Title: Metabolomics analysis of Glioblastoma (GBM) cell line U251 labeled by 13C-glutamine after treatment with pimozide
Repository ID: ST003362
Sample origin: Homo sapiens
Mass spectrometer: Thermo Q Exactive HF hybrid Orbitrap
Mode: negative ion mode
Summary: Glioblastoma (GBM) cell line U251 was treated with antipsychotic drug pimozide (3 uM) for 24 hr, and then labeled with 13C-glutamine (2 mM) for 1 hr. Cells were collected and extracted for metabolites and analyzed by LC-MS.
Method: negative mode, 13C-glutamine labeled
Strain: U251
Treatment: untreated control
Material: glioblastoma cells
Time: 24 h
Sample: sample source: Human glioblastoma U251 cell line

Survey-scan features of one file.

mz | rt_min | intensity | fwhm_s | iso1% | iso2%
232.902 | 7.75 | 2.3e6 | 5 | - | -
96.970 | 7.75 | 2.4e8 | 4 | 0 | 1
194.946 | 7.75 | 1.2e8 | 3 | 0 | 2
292.923 | 7.75 | 2.8e7 | 3 | 1 | 3
78.959 | 7.75 | 2.6e7 | 4 | - | -
390.900 | 7.75 | 1.7e6 | 2 | - | -
142.975 | 7.75 | 2.7e6 | 5 | - | -
158.925 | 7.76 | 2.7e6 | 3 | - | -
330.879 | 7.76 | 1.9e6 | 4 | - | -
565.047 | 7.77 | 4.6e6 | 3 | - | -
184.986 | 7.79 | 5.6e6 | 4 | 4 | -
191.020 | 7.81 | 1.8e7 | 2 | 8 | 12
195.033 | 7.81 | 8.4e6 | 2 | 18 | 2
194.030 | 7.81 | 1.6e6 | 2 | - | -
133.014 | 7.82 | 4.0e6 | 1 | 6 | 8
137.028 | 7.82 | 2.5e6 | 1 | - | -
208.934 | 7.82 | 1.6e6 | 1 | - | -
184.986 | 7.87 | 3.5e6 | 6 | 4 | -
221.060 | 7.88 | 2.1e6 | 3 | 7 | 4
172.958 | 7.88 | 1.8e6 | 52 | - | -
275.017 | 8.00 | 8.0e6 | 4 | 7 | 2
296.999 | 8.00 | 1.7e6 | 4 | 8 | -
96.960 | 8.08 | 9.2e6 | 4 | 0 | 4
140.986 | 8.20 | 2.0e6 | 261 | - | -
338.988 | 8.41 | 2.5e6 | 7 | 7 | 2
505.987 | 8.47 | 3.1e6 | 47 | - | -
145.098 | 8.57 | 3.3e6 | 4 | 7 | -
154.062 | 8.68 | 1.8e7 | 5 | 6 | -
173.104 | 8.72 | 7.0e6 | 5 | 6 | 1
208.934 | 8.83 | 1.9e6 | 28 | - | -
226.985 | 8.83 | 1.8e6 | 73 | - | -
302.066 | 8.84 | 5.4e6 | 3 | 11 | 31
312.094 | 8.84 | 1.9e6 | 3 | 12 | -
164.072 | 9.23 | 1.6e7 | 5 | 10 | 1
98.972 | 9.84 | 2.4e6 | 86 | - | -
218.103 | 10.03 | 7.0e7 | 4 | 10 | 1
437.214 | 10.03 | 3.0e7 | 3 | 20 | 4
254.080 | 10.03 | 2.8e6 | 6 | - | -
330.101 | 10.04 | 2.5e6 | 5 | 19 | -
188.972 | 10.21 | 1.9e6 | 72 | - | -
171.009 | 10.32 | 5.3e6 | 65 | - | -
169.014 | 10.47 | 4.5e6 | 39 | - | -
208.934 | 10.60 | 1.8e6 | 124 | - | -
158.979 | 10.77 | 2.0e6 | 57 | 14 | -
172.994 | 10.78 | 7.2e6 | 58 | 14 | -
187.010 | 10.78 | 7.1e6 | 61 | - | -
201.025 | 10.78 | 2.0e6 | 59 | 16 | -
203.083 | 10.82 | 3.9e6 | 3 | 12 | 1
190.054 | 11.15 | 2.2e6 | 4 | - | -
145.051 | 11.67 | 1.9e6 | 3 | 7 | -
165.019 | 11.98 | 1.1e7 | 4 | 9 | -
121.029 | 11.98 | 2.7e6 | 4 | 7 | -
147.012 | 12.22 | 6.8e6 | 79 | 2 | -
226.985 | 12.22 | 3.5e6 | 5 | - | -
149.008 | 12.23 | 1.6e7 | 83 | 2 | 3
167.018 | 12.23 | 3.6e6 | 7 | - | -
171.010 | 12.33 | 4.0e6 | 42 | - | -
299.022 | 12.38 | 1.7e6 | 16 | 16 | -
209.045 | 12.53 | 2.3e6 | 54 | - | -
189.039 | 12.54 | 1.9e6 | 146 | - | -
160.842 | 12.95 | 3.7e6 | 57 | 2 | 89
186.114 | 13.28 | 2.1e7 | 3 | 9 | 1
173.082 | 13.82 | 1.9e6 | 4 | 8 | -
573.271 | 14.94 | 1.7e6 | 3 | 29 | 9
187.097 | 15.44 | 4.4e6 | 3 | 10 | 1
137.025 | 15.57 | 2.5e6 | 4 | 7 | -
214.145 | 15.98 | 3.6e6 | 3 | 12 | -
201.113 | 16.37 | 1.8e6 | 3 | - | -
228.160 | 16.63 | 3.1e6 | 2 | 13 | 1
242.176 | 17.15 | 1.8e7 | 2 | 14 | 1
264.991 | 17.49 | 3.7e6 | 7 | 5 | -
221.082 | 17.75 | 2.8e6 | 2 | 13 | 1
251.092 | 17.86 | 2.0e6 | 3 | 16 | 1
193.087 | 17.94 | 2.1e6 | 3 | 11 | -
314.988 | 18.12 | 1.6e6 | 3 | 6 | -
253.144 | 18.14 | 3.9e6 | 3 | 15 | -
239.129 | 18.79 | 1.7e6 | 3 | 13 | 1
194.082 | 18.88 | 2.1e7 | 3 | - | -
195.085 | 18.89 | 2.2e6 | 3 | 9 | 1
208.098 | 19.14 | 5.7e6 | 3 | 12 | 1
253.083 | 19.30 | 2.5e7 | 3 | 12 | 1
250.144 | 20.41 | 2.3e6 | 3 | 14 | 1
100.934 | 21.84 | 2.7e7 | 44 | - | -
144.923 | 21.88 | 1.4e7 | 38 | - | -
115.921 | 21.88 | 1.0e7 | 51 | - | -
101.934 | 21.88 | 2.9e6 | 44 | 5 | -
99.926 | 22.11 | 2.1e6 | 36 | - | -
61.988 | 22.12 | 4.9e6 | 1 | - | -
134.894 | 22.12 | 4.1e6 | 1 | - | -
102.957 | 22.12 | 7.5e6 | 1 | 1 | 32
306.918 | 22.12 | 5.2e6 | 1 | 5 | 33
238.931 | 22.12 | 3.5e6 | 1 | 4 | 32
105.960 | 22.12 | 2.4e6 | 1 | - | -
223.798 | 22.12 | 2.3e6 | 1 | - | -
155.874 | 22.12 | 2.2e6 | 1 | - | -
129.976 | 22.12 | 1.7e6 | 1 | - | -
149.994 | 22.12 | 1.7e6 | 1 | 5 | -
157.872 | 22.12 | 1.6e6 | 1 | - | -
221.800 | 22.12 | 1.6e6 | 1 | - | -
112.986 | 22.12 | 8.9e7 | 1 | 2 | 1
134.865 | 22.12 | 2.1e7 | 1 | - | -
132.868 | 22.12 | 1.9e7 | 1 | - | -
248.960 | 22.12 | 1.9e7 | 1 | 4 | 1
316.947 | 22.12 | 1.8e7 | 1 | 6 | 2
384.935 | 22.12 | 1.1e7 | 1 | 7 | 3
180.973 | 22.12 | 1.0e7 | 1 | 4 | 1
136.863 | 22.12 | 7.3e6 | 1 | - | -
452.922 | 22.12 | 7.1e6 | 1 | 9 | 3
520.909 | 22.12 | 4.2e6 | 1 | 9 | 4
374.906 | 22.12 | 3.3e6 | 1 | 6 | 33
442.893 | 22.12 | 2.6e6 | 1 | 8 | 31
139.897 | 22.12 | 2.5e6 | 1 | - | -
588.897 | 22.12 | 2.4e6 | 1 | 9 | -
141.895 | 22.12 | 1.9e6 | 1 | 11 | 22
127.001 | 22.12 | 1.8e6 | 1 | 2 | -
330.963 | 22.12 | 1.7e6 | 1 | 8 | -
510.880 | 22.12 | 1.7e6 | 1 | 9 | 36
299.919 | 22.12 | 1.6e6 | 1 | 17 | 3
396.891 | 22.13 | 4.2e6 | 1 | 11 | 39
328.903 | 22.13 | 4.1e6 | 1 | 8 | 38
260.916 | 22.13 | 3.1e6 | 1 | 4 | 36
192.929 | 22.13 | 6.6e6 | 1 | 2 | 38
231.931 | 22.13 | 3.3e6 | 3 | 13 | -
146.923 | 22.13 | 3.1e6 | 1 | 3 | 38
173.926 | 22.13 | 2.4e6 | 1 | - | -
257.818 | 22.15 | 3.0e6 | 3 | - | -
255.822 | 22.15 | 2.9e6 | 3 | - | -
160.842 | 22.15 | 4.6e6 | 3 | - | -
162.839 | 22.15 | 4.2e6 | 3 | - | -
197.808 | 22.16 | 3.0e7 | 6 | - | -
195.811 | 22.16 | 2.5e7 | 6 | - | -
199.805 | 22.16 | 1.4e7 | 6 | 2 | 21
205.840 | 22.18 | 1.1e7 | 8 | 3 | 93
209.833 | 22.18 | 3.2e6 | 8 | 3 | -
125.873 | 22.18 | 2.7e6 | 9 | 2 | 57
116.928 | 22.20 | 1.2e7 | 4 | - | -
100.933 | 22.20 | 8.2e6 | 3 | - | -
99.926 | 22.20 | 3.7e6 | 3 | - | -
115.921 | 22.20 | 3.0e6 | 3 | - | -
144.923 | 22.20 | 5.2e6 | 3 | - | -
118.924 | 22.21 | 2.1e6 | 3 | - | -
61.988 | 22.22 | 1.7e6 | 7 | - | -
215.868 | 22.25 | 3.6e6 | 5 | 4 | 62
179.841 | 22.26 | 2.0e6 | 9 | 2 | 87
160.842 | 22.29 | 3.6e6 | 7 | - | -
162.839 | 22.30 | 3.3e6 | 7 | - | -
134.865 | 22.32 | 5.4e6 | 21 | - | -
132.868 | 22.32 | 5.0e6 | 22 | - | -
136.863 | 22.32 | 1.8e6 | 21 | - | -
146.939 | 22.41 | 4.2e6 | 36 | - | -
154.974 | 22.41 | 2.2e6 | 30 | - | -
190.928 | 22.49 | 8.2e6 | 36 | - | -
178.978 | 22.55 | 2.1e6 | 62 | - | -
235.926 | 22.67 | 1.6e6 | 70 | 6 | -
